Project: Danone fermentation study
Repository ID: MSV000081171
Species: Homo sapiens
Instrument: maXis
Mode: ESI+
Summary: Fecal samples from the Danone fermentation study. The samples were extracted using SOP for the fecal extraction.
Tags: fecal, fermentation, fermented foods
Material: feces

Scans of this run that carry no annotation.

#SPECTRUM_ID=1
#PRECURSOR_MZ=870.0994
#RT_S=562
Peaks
m/z=81.0303 y=6, m/z=87.0427 y=60, m/z=99.0800 y=10, m/z=115.0736 y=13, m/z=117.0891 y=17, m/z=145.0871 y=9,
m/z=157.1295 y=7, m/z=175.1325 y=10, m/z=203.1291 y=20, m/z=207.1244 y=12, m/z=229.1439 y=7, m/z=233.1700 y=7,
m/z=261.1678 y=8, m/z=285.7062 y=6, m/z=319.2106 y=7, m/z=820.5586 y=7, m/z=821.5392 y=8, m/z=827.0771 y=10,
m/z=849.5837 y=33, m/z=850.0753 y=27, m/z=850.5865 y=14, m/z=851.0811 y=13, m/z=866.0950 y=11, m/z=866.5961 y=10,
m/z=867.6177 y=26, m/z=868.1260 y=29, m/z=868.2719 y=9, m/z=870.1030 y=100
$$$$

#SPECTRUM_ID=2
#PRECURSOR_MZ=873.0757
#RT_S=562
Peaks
m/z=81.0284 y=3, m/z=87.0430 y=20, m/z=99.0782 y=2, m/z=117.0897 y=2, m/z=175.1335 y=4, m/z=197.1142 y=3,
m/z=200.1203 y=3, m/z=203.1227 y=2, m/z=229.1391 y=2, m/z=233.1732 y=2, m/z=241.1050 y=2, m/z=243.1574 y=2,
m/z=258.1611 y=2, m/z=261.1698 y=2, m/z=287.1789 y=2, m/z=341.1944 y=2, m/z=359.1998 y=2, m/z=561.3525 y=2,
m/z=824.5356 y=2, m/z=849.5803 y=8, m/z=850.0710 y=9, m/z=850.5730 y=6, m/z=851.0766 y=2, m/z=869.6262 y=3,
m/z=870.0997 y=31, m/z=870.5986 y=26, m/z=871.1039 y=19, m/z=873.0814 y=100
$$$$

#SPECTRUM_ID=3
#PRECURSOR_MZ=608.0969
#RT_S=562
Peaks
m/z=81.0296 y=68, m/z=99.0786 y=63, m/z=117.0897 y=100, m/z=157.1052 y=50, m/z=175.1331 y=86, m/z=186.1234 y=54,
m/z=206.1394 y=33, m/z=215.1462 y=56, m/z=233.1756 y=50, m/z=247.8282 y=63, m/z=267.1801 y=54, m/z=273.1886 y=44,
m/z=302.2075 y=51, m/z=305.8740 y=60, m/z=331.2142 y=52, m/z=380.2461 y=56, m/z=380.7535 y=35, m/z=389.2530 y=50,
m/z=438.2740 y=32, m/z=438.7883 y=32, m/z=447.2922 y=99, m/z=467.3169 y=35, m/z=487.3294 y=32, m/z=505.3336 y=89,
m/z=506.3372 y=53, m/z=563.3728 y=63, m/z=602.4381 y=39, m/z=603.4174 y=34
$$$$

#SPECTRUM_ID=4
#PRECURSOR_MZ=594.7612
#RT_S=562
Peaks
m/z=81.0297 y=16, m/z=87.0424 y=35, m/z=99.0791 y=20, m/z=101.0934 y=15, m/z=108.0851 y=100, m/z=115.0730 y=19,
m/z=117.0899 y=100, m/z=137.1061 y=28, m/z=157.0995 y=33, m/z=166.1273 y=38, m/z=175.1301 y=33, m/z=186.1250 y=24,
m/z=195.1473 y=24, m/z=195.8044 y=33, m/z=215.1498 y=61, m/z=233.1745 y=56, m/z=234.8330 y=27, m/z=243.1585 y=15,
m/z=273.1854 y=34, m/z=309.3235 y=17, m/z=310.3124 y=65, m/z=331.2060 y=27, m/z=369.2501 y=18, m/z=389.2540 y=23,
m/z=447.2939 y=26, m/z=448.3055 y=14, m/z=505.3344 y=46, m/z=591.4483 y=17
$$$$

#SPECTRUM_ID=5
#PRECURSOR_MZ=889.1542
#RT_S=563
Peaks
m/z=81.0290 y=20, m/z=87.0425 y=34, m/z=99.0792 y=47, m/z=101.0940 y=35, m/z=115.0742 y=35, m/z=117.0896 y=84,
m/z=157.1216 y=37, m/z=175.1319 y=75, m/z=186.1230 y=39, m/z=215.1453 y=40, m/z=233.1733 y=41, m/z=244.1664 y=63,
m/z=273.1863 y=70, m/z=302.2096 y=45, m/z=302.7113 y=20, m/z=331.2260 y=32, m/z=360.2510 y=20, m/z=389.2539 y=31,
m/z=447.2927 y=35, m/z=505.3349 y=42, m/z=563.3779 y=46, m/z=621.4169 y=47, m/z=679.4604 y=37, m/z=680.4677 y=20,
m/z=737.5005 y=38, m/z=795.5443 y=44, m/z=853.5850 y=31, m/z=887.6039 y=100
$$$$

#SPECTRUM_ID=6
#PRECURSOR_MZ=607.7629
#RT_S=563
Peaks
m/z=81.0295 y=61, m/z=99.0787 y=42, m/z=108.0848 y=38, m/z=117.0897 y=100, m/z=175.1355 y=51, m/z=186.1222 y=99,
m/z=215.1400 y=34, m/z=228.8168 y=31, m/z=244.1654 y=41, m/z=247.8289 y=63, m/z=248.1613 y=38, m/z=267.1747 y=74,
m/z=273.1893 y=37, m/z=286.8553 y=29, m/z=305.8764 y=35, m/z=313.1989 y=30, m/z=331.2295 y=46, m/z=380.2465 y=28,
m/z=389.2528 y=62, m/z=438.2832 y=42, m/z=447.2911 y=38, m/z=467.3100 y=46, m/z=467.8120 y=27, m/z=505.3395 y=59,
m/z=506.3330 y=32, m/z=563.3755 y=59, m/z=604.4083 y=52, m/z=605.4741 y=27
$$$$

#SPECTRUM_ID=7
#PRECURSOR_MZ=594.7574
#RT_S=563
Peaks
m/z=81.0301 y=40, m/z=87.0431 y=56, m/z=99.0790 y=45, m/z=101.0940 y=44, m/z=108.0850 y=100, m/z=115.0719 y=43,
m/z=117.0890 y=93, m/z=137.1055 y=61, m/z=157.1215 y=35, m/z=166.1261 y=53, m/z=175.1307 y=72, m/z=177.1244 y=18,
m/z=186.1220 y=48, m/z=195.1470 y=22, m/z=195.8017 y=47, m/z=206.1386 y=22, m/z=215.1514 y=34, m/z=224.1716 y=19,
m/z=233.1721 y=40, m/z=234.1812 y=20, m/z=244.1681 y=44, m/z=310.3087 y=59, m/z=327.3394 y=26, m/z=331.2135 y=23,
m/z=389.2455 y=27, m/z=447.2934 y=44, m/z=505.3310 y=33, m/z=563.3771 y=26
$$$$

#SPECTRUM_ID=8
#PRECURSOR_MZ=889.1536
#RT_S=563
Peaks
m/z=87.0425 y=25, m/z=99.0786 y=32, m/z=101.0947 y=39, m/z=115.0746 y=31, m/z=117.0897 y=100, m/z=157.1209 y=28,
m/z=175.1337 y=71, m/z=186.1228 y=43, m/z=215.1443 y=38, m/z=233.1752 y=44, m/z=244.1665 y=61, m/z=273.1871 y=72,
m/z=302.2076 y=34, m/z=331.2284 y=30, m/z=389.2516 y=39, m/z=447.2946 y=49, m/z=505.3389 y=57, m/z=563.3788 y=46,
m/z=621.4167 y=47, m/z=679.4586 y=58, m/z=680.4669 y=20, m/z=737.5023 y=50, m/z=738.5037 y=20, m/z=795.5431 y=38,
m/z=796.5545 y=17, m/z=853.5919 y=38, m/z=885.6316 y=18, m/z=887.6074 y=88
$$$$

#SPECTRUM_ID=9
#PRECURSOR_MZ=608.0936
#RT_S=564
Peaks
m/z=81.0283 y=57, m/z=99.0755 y=49, m/z=115.0752 y=49, m/z=117.0910 y=100, m/z=157.1013 y=67, m/z=175.1313 y=42,
m/z=186.1248 y=88, m/z=215.1442 y=49, m/z=233.1734 y=38, m/z=247.8267 y=59, m/z=267.1754 y=75, m/z=273.1858 y=70,
m/z=273.6949 y=51, m/z=302.2091 y=61, m/z=325.2173 y=54, m/z=331.2095 y=55, m/z=389.2484 y=90, m/z=409.2636 y=71,
m/z=409.7737 y=82, m/z=438.2873 y=56, m/z=447.2974 y=87, m/z=448.2939 y=46, m/z=467.3058 y=62, m/z=505.3351 y=66,
m/z=525.3523 y=46, m/z=525.8625 y=39, m/z=563.3622 y=49, m/z=605.4724 y=43
$$$$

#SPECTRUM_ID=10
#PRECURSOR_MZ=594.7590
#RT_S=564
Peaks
m/z=81.0299 y=51, m/z=87.0428 y=14, m/z=99.0786 y=20, m/z=101.0964 y=13, m/z=108.0841 y=68, m/z=115.0743 y=32,
m/z=117.0889 y=100, m/z=137.1057 y=25, m/z=157.1219 y=26, m/z=166.1275 y=38, m/z=175.1320 y=67, m/z=186.1204 y=28,
m/z=195.1492 y=20, m/z=195.8047 y=17, m/z=215.1477 y=29, m/z=233.1758 y=40, m/z=253.8460 y=11, m/z=273.1850 y=18,
m/z=310.3058 y=39, m/z=311.3109 y=12, m/z=327.3352 y=10, m/z=331.2119 y=16, m/z=389.2465 y=20, m/z=391.2687 y=11,
m/z=429.2784 y=12, m/z=447.2876 y=26, m/z=505.3347 y=22, m/z=591.3694 y=10
$$$$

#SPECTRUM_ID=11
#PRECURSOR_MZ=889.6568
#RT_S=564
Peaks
m/z=87.0428 y=29, m/z=99.0793 y=51, m/z=101.0946 y=43, m/z=115.0739 y=34, m/z=117.0903 y=99, m/z=157.1208 y=37,
m/z=159.1363 y=28, m/z=175.1330 y=77, m/z=186.1227 y=44, m/z=215.1449 y=43, m/z=233.1761 y=52, m/z=244.1658 y=73,
m/z=273.1864 y=83, m/z=291.2140 y=28, m/z=302.2077 y=55, m/z=331.2240 y=35, m/z=360.2503 y=34, m/z=389.2594 y=34,
m/z=447.2925 y=41, m/z=505.3352 y=39, m/z=563.3788 y=57, m/z=621.4163 y=56, m/z=679.4601 y=62, m/z=737.4971 y=52,
m/z=795.5470 y=47, m/z=853.5818 y=36, m/z=887.6026 y=100, m/z=888.1055 y=66
$$$$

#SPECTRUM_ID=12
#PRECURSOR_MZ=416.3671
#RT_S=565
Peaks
m/z=80.9483 y=7, m/z=121.0624 y=7, m/z=122.0688 y=7, m/z=123.0381 y=8, m/z=124.0836 y=8, m/z=149.0408 y=10,
m/z=150.0667 y=18, m/z=151.0743 y=49, m/z=153.0880 y=6, m/z=176.0328 y=10, m/z=191.1023 y=12, m/z=205.1240 y=6,
m/z=207.0865 y=7, m/z=231.0511 y=6, m/z=261.8937 y=8, m/z=268.9599 y=13, m/z=277.2848 y=7, m/z=283.2182 y=7,
m/z=317.0554 y=6, m/z=348.9713 y=9, m/z=359.1472 y=5, m/z=372.1298 y=7, m/z=413.2639 y=8, m/z=414.2446 y=14,
m/z=414.2733 y=14, m/z=414.3587 y=8, m/z=414.4295 y=5, m/z=416.3646 y=100
$$$$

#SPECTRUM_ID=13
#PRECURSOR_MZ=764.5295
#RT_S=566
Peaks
m/z=87.0424 y=3, m/z=99.0788 y=8, m/z=101.0700 y=11, m/z=101.0956 y=5, m/z=117.0892 y=7, m/z=157.1218 y=5,
m/z=175.1315 y=7, m/z=186.1267 y=5, m/z=244.1660 y=6, m/z=267.1750 y=4, m/z=273.1889 y=4, m/z=305.8769 y=4,
m/z=351.2337 y=4, m/z=380.2526 y=3, m/z=389.2490 y=6, m/z=409.2709 y=3, m/z=438.2821 y=7, m/z=447.2940 y=5,
m/z=496.3349 y=5, m/z=505.3374 y=6, m/z=525.3455 y=5, m/z=621.4070 y=6, m/z=737.5030 y=4, m/z=761.5447 y=6,
m/z=761.8552 y=5, m/z=762.5426 y=19, m/z=762.8812 y=17, m/z=764.5273 y=100
$$$$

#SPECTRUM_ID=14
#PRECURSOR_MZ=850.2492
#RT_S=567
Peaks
m/z=117.0894 y=16, m/z=149.0405 y=18, m/z=223.0636 y=25, m/z=225.0419 y=25, m/z=266.9982 y=20, m/z=285.0102 y=36,
m/z=286.0069 y=15, m/z=297.0835 y=15, m/z=299.0612 y=72, m/z=300.0630 y=21, m/z=355.0680 y=100, m/z=356.0662 y=28,
m/z=357.0725 y=16, m/z=359.0294 y=30, m/z=371.1026 y=65, m/z=372.0963 y=21, m/z=373.1020 y=16, m/z=389.1072 y=14,
m/z=429.0889 y=16, m/z=445.1200 y=29, m/z=446.1166 y=18, m/z=678.4990 y=14, m/z=679.5222 y=17, m/z=807.9977 y=54,
m/z=846.1029 y=16, m/z=846.6044 y=18, m/z=847.5987 y=28, m/z=848.5958 y=14
$$$$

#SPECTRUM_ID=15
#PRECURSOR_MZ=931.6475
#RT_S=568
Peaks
m/z=87.0422 y=2, m/z=99.0790 y=2, m/z=115.0746 y=5, m/z=117.0881 y=4, m/z=175.1340 y=3, m/z=233.1713 y=3,
m/z=331.2118 y=2, m/z=390.2544 y=2, m/z=447.3062 y=2, m/z=563.3772 y=3, m/z=587.5587 y=2, m/z=589.4574 y=2,
m/z=621.4228 y=3, m/z=680.4535 y=2, m/z=737.5021 y=5, m/z=795.5454 y=6, m/z=844.5693 y=2, m/z=851.5598 y=2,
m/z=853.6041 y=3, m/z=903.1227 y=2, m/z=927.6420 y=4, m/z=927.6913 y=3, m/z=928.1774 y=3, m/z=928.6555 y=3,
m/z=929.1697 y=20, m/z=929.5228 y=2, m/z=929.6724 y=19, m/z=931.6432 y=100
$$$$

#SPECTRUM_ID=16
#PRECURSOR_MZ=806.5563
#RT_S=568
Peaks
m/z=99.0779 y=8, m/z=101.0974 y=5, m/z=117.0901 y=9, m/z=135.1034 y=5, m/z=157.1086 y=3, m/z=175.1338 y=9,
m/z=200.1207 y=4, m/z=229.1439 y=4, m/z=233.1721 y=8, m/z=244.1680 y=5, m/z=262.2621 y=4, m/z=264.1790 y=4,
m/z=337.0992 y=4, m/z=378.2163 y=3, m/z=379.8521 y=4, m/z=493.3866 y=8, m/z=763.0296 y=3, m/z=783.1745 y=3,
m/z=787.0435 y=4, m/z=793.6370 y=3, m/z=802.5630 y=6, m/z=802.6087 y=4, m/z=803.2099 y=4, m/z=803.5517 y=10,
m/z=803.6133 y=12, m/z=804.0845 y=16, m/z=804.5847 y=23, m/z=806.5535 y=100
$$$$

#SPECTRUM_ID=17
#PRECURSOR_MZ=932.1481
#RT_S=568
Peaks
m/z=87.0433 y=2, m/z=99.0831 y=2, m/z=117.0882 y=4, m/z=175.1327 y=2, m/z=233.1780 y=3, m/z=244.1635 y=2,
m/z=302.2072 y=3, m/z=337.1012 y=2, m/z=447.2914 y=3, m/z=505.3392 y=4, m/z=587.5408 y=2, m/z=589.4243 y=2,
m/z=589.4531 y=2, m/z=621.4142 y=4, m/z=677.4393 y=2, m/z=679.4652 y=2, m/z=680.4659 y=2, m/z=737.5086 y=3,
m/z=795.5507 y=3, m/z=853.5859 y=3, m/z=927.6928 y=3, m/z=928.1506 y=4, m/z=928.6575 y=6, m/z=929.1660 y=29,
m/z=929.6672 y=33, m/z=930.1720 y=17, m/z=930.6431 y=33, m/z=932.1476 y=100
$$$$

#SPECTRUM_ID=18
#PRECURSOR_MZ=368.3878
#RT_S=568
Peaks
m/z=81.0699 y=1, m/z=83.0831 y=2, m/z=91.0540 y=2, m/z=95.0823 y=2, m/z=102.0895 y=2, m/z=135.1184 y=2,
m/z=140.9634 y=2, m/z=153.1276 y=1, m/z=181.1416 y=3, m/z=185.1088 y=2, m/z=228.1140 y=2, m/z=265.1128 y=1,
m/z=286.3071 y=2, m/z=295.1680 y=2, m/z=298.3114 y=1, m/z=299.3119 y=3, m/z=325.1414 y=1, m/z=351.3668 y=1,
m/z=365.1432 y=2, m/z=365.3289 y=1, m/z=366.0132 y=3, m/z=366.0600 y=1, m/z=366.1406 y=61, m/z=368.3903 y=100
$$$$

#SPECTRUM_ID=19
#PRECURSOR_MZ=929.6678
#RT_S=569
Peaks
m/z=81.0293 y=10, m/z=99.0805 y=11, m/z=117.0888 y=13, m/z=175.1333 y=12, m/z=233.1735 y=11, m/z=445.2798 y=11,
m/z=447.2974 y=14, m/z=505.3400 y=19, m/z=506.3423 y=8, m/z=562.3809 y=8, m/z=563.3799 y=16, m/z=621.4172 y=22,
m/z=622.4291 y=9, m/z=677.4468 y=10, m/z=679.4553 y=18, m/z=737.4986 y=12, m/z=795.5351 y=20, m/z=796.5300 y=9,
m/z=844.5807 y=8, m/z=854.5952 y=10, m/z=926.6373 y=11, m/z=926.6971 y=14, m/z=927.1736 y=17, m/z=927.6340 y=10,
m/z=927.6806 y=10, m/z=928.0312 y=10, m/z=928.1530 y=26, m/z=929.6702 y=100
$$$$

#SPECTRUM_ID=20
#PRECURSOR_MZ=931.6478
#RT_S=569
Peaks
m/z=81.0315 y=1, m/z=87.0396 y=1, m/z=99.0783 y=2, m/z=117.0905 y=3, m/z=175.1335 y=4, m/z=233.1743 y=2,
m/z=331.2302 y=2, m/z=389.2520 y=1, m/z=429.2836 y=1, m/z=445.2734 y=1, m/z=447.2963 y=1, m/z=503.3166 y=1,
m/z=563.3806 y=1, m/z=621.4186 y=1, m/z=679.4594 y=2, m/z=680.4691 y=1, m/z=737.5114 y=2, m/z=738.5186 y=1,
m/z=795.5534 y=2, m/z=796.5560 y=1, m/z=853.5862 y=2, m/z=911.6266 y=1, m/z=927.6802 y=2, m/z=928.1604 y=3,
m/z=928.6536 y=5, m/z=929.1672 y=18, m/z=929.6685 y=22, m/z=931.6456 y=100
$$$$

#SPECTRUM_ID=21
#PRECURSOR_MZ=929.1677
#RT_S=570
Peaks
m/z=87.0405 y=6, m/z=99.0752 y=9, m/z=115.0752 y=7, m/z=117.0890 y=32, m/z=157.1221 y=9, m/z=175.1345 y=12,
m/z=233.1700 y=10, m/z=273.1919 y=7, m/z=371.2408 y=7, m/z=389.2530 y=19, m/z=447.2971 y=16, m/z=448.3090 y=6,
m/z=505.3372 y=14, m/z=561.3615 y=7, m/z=563.3738 y=10, m/z=621.4192 y=21, m/z=622.4192 y=9, m/z=679.4590 y=21,
m/z=680.4601 y=7, m/z=737.5179 y=14, m/z=738.4973 y=9, m/z=795.5306 y=6, m/z=853.5897 y=15, m/z=926.1697 y=9,
m/z=926.6749 y=12, m/z=927.1988 y=13, m/z=927.6193 y=11, m/z=929.1671 y=100
$$$$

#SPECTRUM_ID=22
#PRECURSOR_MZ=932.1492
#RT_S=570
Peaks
m/z=87.0417 y=2, m/z=117.0906 y=2, m/z=175.1322 y=2, m/z=186.1230 y=1, m/z=244.1673 y=1, m/z=273.1844 y=1,
m/z=302.2100 y=1, m/z=389.2550 y=2, m/z=447.2898 y=2, m/z=505.3231 y=1, m/z=561.3614 y=1, m/z=563.3683 y=2,
m/z=621.4185 y=4, m/z=679.4638 y=3, m/z=737.4954 y=2, m/z=793.5204 y=1, m/z=795.5457 y=2, m/z=796.5547 y=1,
m/z=853.5807 y=1, m/z=854.5854 y=1, m/z=927.6711 y=1, m/z=928.1719 y=3, m/z=928.6658 y=4, m/z=929.1680 y=16,
m/z=929.6673 y=20, m/z=930.1707 y=12, m/z=930.6444 y=22, m/z=932.1476 y=100
$$$$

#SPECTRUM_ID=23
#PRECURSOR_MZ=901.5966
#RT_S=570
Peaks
m/z=81.0310 y=3, m/z=87.0424 y=21, m/z=101.0726 y=2, m/z=108.0836 y=2, m/z=117.0912 y=2, m/z=203.1265 y=4,
m/z=233.1786 y=3, m/z=337.1030 y=2, m/z=505.3434 y=2, m/z=591.3740 y=2, m/z=621.4109 y=2, m/z=765.4918 y=2,
m/z=823.5406 y=3, m/z=850.0834 y=3, m/z=878.5980 y=11, m/z=879.1005 y=6, m/z=879.6036 y=4, m/z=880.0999 y=2,
m/z=897.6404 y=3, m/z=898.1517 y=2, m/z=898.6710 y=2, m/z=899.0244 y=2, m/z=899.1210 y=30, m/z=899.3776 y=2,
m/z=899.5520 y=2, m/z=899.6224 y=41, m/z=899.8754 y=2, m/z=901.5996 y=100
$$$$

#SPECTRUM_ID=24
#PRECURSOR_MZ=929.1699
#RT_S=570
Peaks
m/z=81.0303 y=9, m/z=99.0795 y=8, m/z=115.0722 y=10, m/z=117.0911 y=19, m/z=157.1217 y=6, m/z=175.1340 y=19,
m/z=186.1226 y=9, m/z=233.1732 y=9, m/z=273.1805 y=6, m/z=389.2527 y=7, m/z=447.2953 y=16, m/z=505.3364 y=14,
m/z=506.3369 y=7, m/z=563.3765 y=22, m/z=621.4219 y=25, m/z=622.4239 y=7, m/z=679.4613 y=30, m/z=680.4713 y=9,
m/z=737.5010 y=24, m/z=738.5012 y=7, m/z=795.5510 y=18, m/z=796.5443 y=7, m/z=853.5809 y=14, m/z=911.6241 y=6,
m/z=920.6613 y=8, m/z=926.6951 y=16, m/z=927.1924 y=9, m/z=929.1672 y=100
$$$$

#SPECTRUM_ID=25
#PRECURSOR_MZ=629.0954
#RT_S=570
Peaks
m/z=99.0790 y=4, m/z=117.0892 y=7, m/z=177.1243 y=3, m/z=186.1238 y=5, m/z=215.1407 y=3, m/z=233.1733 y=3,
m/z=247.8299 y=4, m/z=267.1756 y=3, m/z=273.1865 y=4, m/z=302.2099 y=4, m/z=313.2017 y=3, m/z=317.1684 y=3,
m/z=380.2464 y=3, m/z=389.2502 y=5, m/z=390.2506 y=3, m/z=438.2928 y=4, m/z=447.2890 y=9, m/z=496.3413 y=4,
m/z=505.3328 y=6, m/z=563.3798 y=5, m/z=621.4189 y=4, m/z=625.4847 y=4, m/z=626.4987 y=3, m/z=626.7733 y=3,
m/z=627.1069 y=3, m/z=627.4506 y=4, m/z=627.4931 y=3, m/z=629.0948 y=100
$$$$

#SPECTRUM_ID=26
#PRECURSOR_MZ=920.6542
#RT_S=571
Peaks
m/z=99.0796 y=23, m/z=101.0951 y=36, m/z=115.0750 y=24, m/z=117.0897 y=76, m/z=157.1202 y=23, m/z=175.1327 y=37,
m/z=186.1221 y=20, m/z=233.1732 y=39, m/z=244.1685 y=43, m/z=273.1870 y=51, m/z=302.2032 y=21, m/z=331.2262 y=29,
m/z=389.2544 y=23, m/z=447.2955 y=31, m/z=505.3384 y=33, m/z=563.3778 y=24, m/z=565.9631 y=24, m/z=621.4199 y=31,
m/z=677.9741 y=39, m/z=679.4623 y=28, m/z=737.5051 y=37, m/z=789.9918 y=35, m/z=795.5430 y=21, m/z=853.5783 y=24,
m/z=916.6226 y=86, m/z=917.1250 y=100, m/z=917.6349 y=36, m/z=918.1282 y=21
$$$$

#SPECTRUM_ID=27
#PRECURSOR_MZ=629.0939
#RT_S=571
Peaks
m/z=81.0291 y=4, m/z=99.0793 y=4, m/z=115.0751 y=3, m/z=117.0880 y=6, m/z=157.1246 y=3, m/z=175.1305 y=4,
m/z=186.1234 y=4, m/z=215.1438 y=3, m/z=233.1741 y=6, m/z=244.1656 y=6, m/z=247.8280 y=7, m/z=267.1741 y=7,
m/z=273.1880 y=6, m/z=305.8744 y=2, m/z=325.2167 y=3, m/z=380.2414 y=4, m/z=389.2535 y=3, m/z=409.2616 y=3,
m/z=447.2894 y=3, m/z=505.3367 y=3, m/z=563.3813 y=3, m/z=564.3817 y=2, m/z=621.4152 y=6, m/z=625.5014 y=3,
m/z=626.4947 y=4, m/z=627.1041 y=3, m/z=627.4508 y=5, m/z=629.0945 y=100
$$$$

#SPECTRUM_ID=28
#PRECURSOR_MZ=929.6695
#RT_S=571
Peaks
m/z=87.0418 y=7, m/z=99.0795 y=7, m/z=117.0902 y=25, m/z=175.1325 y=13, m/z=233.1767 y=8, m/z=273.1856 y=8,
m/z=389.2526 y=11, m/z=447.2919 y=14, m/z=503.3211 y=7, m/z=505.3355 y=17, m/z=563.3725 y=20, m/z=619.4066 y=6,
m/z=621.4138 y=20, m/z=679.4617 y=18, m/z=680.4697 y=10, m/z=737.5035 y=19, m/z=738.5090 y=7, m/z=795.5452 y=15,
m/z=796.5470 y=8, m/z=853.5906 y=11, m/z=854.5894 y=8, m/z=911.6277 y=9, m/z=920.6500 y=7, m/z=926.6946 y=14,
m/z=927.1972 y=12, m/z=927.6943 y=8, m/z=928.1664 y=20, m/z=929.6700 y=100
$$$$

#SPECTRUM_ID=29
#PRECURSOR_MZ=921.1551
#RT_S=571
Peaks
m/z=87.0430 y=25, m/z=99.0790 y=37, m/z=101.0948 y=30, m/z=115.0749 y=42, m/z=117.0903 y=100, m/z=157.1219 y=23,
m/z=175.1327 y=68, m/z=186.1225 y=25, m/z=215.1463 y=37, m/z=233.1743 y=55, m/z=244.1647 y=30, m/z=273.1867 y=47,
m/z=302.2087 y=30, m/z=331.2287 y=39, m/z=389.2527 y=23, m/z=447.2937 y=38, m/z=505.3406 y=38, m/z=563.3801 y=33,
m/z=621.4144 y=47, m/z=677.9715 y=29, m/z=679.4550 y=33, m/z=737.5038 y=45, m/z=789.9888 y=58, m/z=853.5798 y=31,
m/z=916.6132 y=37, m/z=917.1251 y=81, m/z=917.6261 y=63, m/z=918.1320 y=28
$$$$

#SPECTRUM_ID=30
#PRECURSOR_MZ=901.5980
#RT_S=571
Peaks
m/z=87.0426 y=7, m/z=99.0773 y=3, m/z=101.0942 y=2, m/z=117.0894 y=2, m/z=145.0840 y=2, m/z=200.1219 y=1,
m/z=203.1301 y=3, m/z=215.1438 y=1, m/z=229.1452 y=1, m/z=258.1649 y=1, m/z=417.2476 y=2, m/z=515.3179 y=1,
m/z=707.4542 y=2, m/z=766.5172 y=1, m/z=850.0710 y=2, m/z=878.5914 y=9, m/z=879.0954 y=7, m/z=879.5989 y=3,
m/z=880.1019 y=2, m/z=897.6446 y=2, m/z=898.4849 y=1, m/z=898.6019 y=1, m/z=899.0325 y=3, m/z=899.1247 y=29,
m/z=899.2805 y=2, m/z=899.6211 y=29, m/z=899.9603 y=1, m/z=901.6002 y=100
$$$$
